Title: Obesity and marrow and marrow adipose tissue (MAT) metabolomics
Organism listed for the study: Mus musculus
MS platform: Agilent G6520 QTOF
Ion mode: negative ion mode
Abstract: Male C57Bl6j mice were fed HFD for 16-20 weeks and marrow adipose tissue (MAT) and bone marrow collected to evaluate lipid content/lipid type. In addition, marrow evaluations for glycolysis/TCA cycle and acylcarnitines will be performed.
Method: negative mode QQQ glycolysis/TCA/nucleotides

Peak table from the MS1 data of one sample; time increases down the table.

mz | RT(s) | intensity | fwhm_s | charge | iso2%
194.912 | 763 | 1.1e3 | 10 | - | -
530.316 | 763 | 1.0e3 | 9 | - | -
281.251 | 763 | 8.6e2 | 87 | - | -
136.892 | 763 | 7.9e2 | 13 | - | -
257.929 | 764 | 1.4e3 | 46 | - | -
421.227 | 764 | 8.2e2 | 33 | - | -
445.239 | 764 | 7.9e2 | 10 | - | -
460.234 | 764 | 7.8e2 | 7 | - | -
407.284 | 764 | 7.7e2 | 21 | - | -
331.104 | 765 | 1.4e3 | 21 | - | -
389.123 | 765 | 1.2e3 | 37 | - | -
346.095 | 765 | 8.4e2 | 54 | - | -
241.218 | 765 | 8.3e2 | 20 | - | -
446.237 | 765 | 8.3e2 | 24 | - | -
415.178 | 765 | 7.8e2 | 12 | - | -
473.268 | 766 | 1.1e3 | 10 | - | -
331.099 | 766 | 1.1e3 | 9 | - | -
499.281 | 766 | 7.8e2 | 13 | - | -
499.277 | 767 | 8.4e2 | 18 | - | -
516.288 | 767 | 7.7e2 | 22 | - | -
309.104 | 768 | 8.8e2 | 32 | - | -
462.269 | 768 | 8.4e2 | 21 | - | -
514.286 | 768 | 8.3e2 | 28 | - | -
134.893 | 769 | 1.7e3 | 51 | - | -
488.282 | 769 | 1.6e3 | 23 | - | -
635.361 | 769 | 1.2e3 | 71 | - | -
119.019 | 770 | 1.5e3 | 27 | - | -
337.902 | 771 | 1.3e3 | 119 | - | -
257.822 | 773 | 1.3e3 | 48 | - | -
157.124 | 773 | 9.8e2 | 78 | - | -
194.910 | 774 | 1.2e3 | 65 | - | -
380.978 | 774 | 9.2e2 | 90 | - | -
297.035 | 774 | 8.1e2 | 9 | - | -
673.351 | 775 | 1.2e3 | 103 | - | -
275.109 | 775 | 1.0e3 | 15 | - | -
504.282 | 775 | 9.3e2 | 24 | - | -
272.888 | 775 | 9.1e2 | 53 | - | -
136.887 | 777 | 8.2e2 | 21 | - | -
132.870 | 778 | 1.3e3 | 46 | - | -
195.035 | 778 | 1.1e3 | 9 | - | -
235.924 | 778 | 1.0e3 | 79 | - | -
119.022 | 779 | 1.2e3 | 13 | - | -
209.066 | 779 | 9.2e2 | 29 | - | -
488.278 | 780 | 1.7e3 | 18 | - | -
531.294 | 781 | 1.2e3 | 35 | - | -
177.038 | 781 | 8.5e2 | 17 | - | -
367.068 | 781 | 7.6e2 | 15 | - | -
458.226 | 782 | 9.9e2 | 27 | - | -
446.234 | 782 | 7.6e2 | 6 | - | -
370.872 | 783 | 1.1e3 | 89 | - | -
330.975 | 783 | 1.1e3 | 9 | - | -
293.895 | 783 | 1.0e3 | 22 | - | -
697.354 | 783 | 1.0e3 | 100 | - | -
440.876 | 784 | 1.0e3 | 87 | 1 | -
275.107 | 784 | 8.3e2 | 9 | - | -
380.908 | 784 | 8.1e2 | 44 | - | -
661.376 | 785 | 8.6e2 | 24 | - | -
447.278 | 785 | 7.9e2 | 9 | - | -
473.271 | 786 | 1.1e3 | 31 | - | -
241.218 | 786 | 9.0e2 | 8 | - | -
253.014 | 787 | 1.3e3 | 7 | - | -
309.102 | 787 | 8.6e2 | 11 | - | -
259.923 | 788 | 1.1e3 | 30 | - | -
504.284 | 788 | 9.3e2 | 11 | - | -
317.098 | 788 | 8.9e2 | 31 | - | -
419.219 | 790 | 9.9e2 | 9 | - | -
527.280 | 791 | 1.1e3 | 143 | - | -
297.029 | 791 | 1.0e3 | 17 | - | -
285.102 | 791 | 9.5e2 | 30 | - | -
177.041 | 791 | 9.5e2 | 7 | - | -
329.096 | 792 | 1.5e3 | 18 | - | -
288.069 | 792 | 1.2e3 | 56 | - | -
502.262 | 792 | 1.2e3 | 70 | - | -
119.019 | 793 | 1.5e3 | 44 | - | -
490.286 | 793 | 9.9e2 | 40 | - | -
447.268 | 793 | 8.4e2 | 18 | - | -
250.040 | 794 | 1.1e3 | 15 | - | -
458.223 | 794 | 8.1e2 | 13 | - | -
332.919 | 795 | 1.1e3 | 18 | - | -
198.957 | 796 | 1.2e3 | 85 | - | -
136.891 | 796 | 9.6e2 | 16 | - | -
415.180 | 796 | 8.3e2 | 59 | - | -
499.281 | 796 | 7.9e2 | 14 | - | -
474.254 | 796 | 7.9e2 | 8 | - | -
504.293 | 797 | 9.1e2 | 5 | - | -
389.127 | 797 | 9.0e2 | 16 | - | -
471.258 | 797 | 8.0e2 | 39 | - | -
195.038 | 798 | 1.2e3 | 47 | - | -
530.315 | 799 | 9.6e2 | 12 | - | -
275.109 | 800 | 9.1e2 | 13 | - | -
499.274 | 800 | 7.8e2 | 13 | - | -
236.922 | 800 | 7.7e2 | 16 | - | -
720.063 | 801 | 1.9e3 | 13 | 1 | 45
662.105 | 801 | 1.0e3 | 12 | - | -
531.296 | 802 | 1.2e3 | 31 | - | -
421.227 | 802 | 8.3e2 | 12 | - | -
419.218 | 802 | 7.9e2 | 9 | - | -
513.297 | 803 | 1.4e3 | 90 | - | -
253.009 | 804 | 1.1e3 | 12 | - | -
276.052 | 805 | 1.2e3 | 35 | - | -
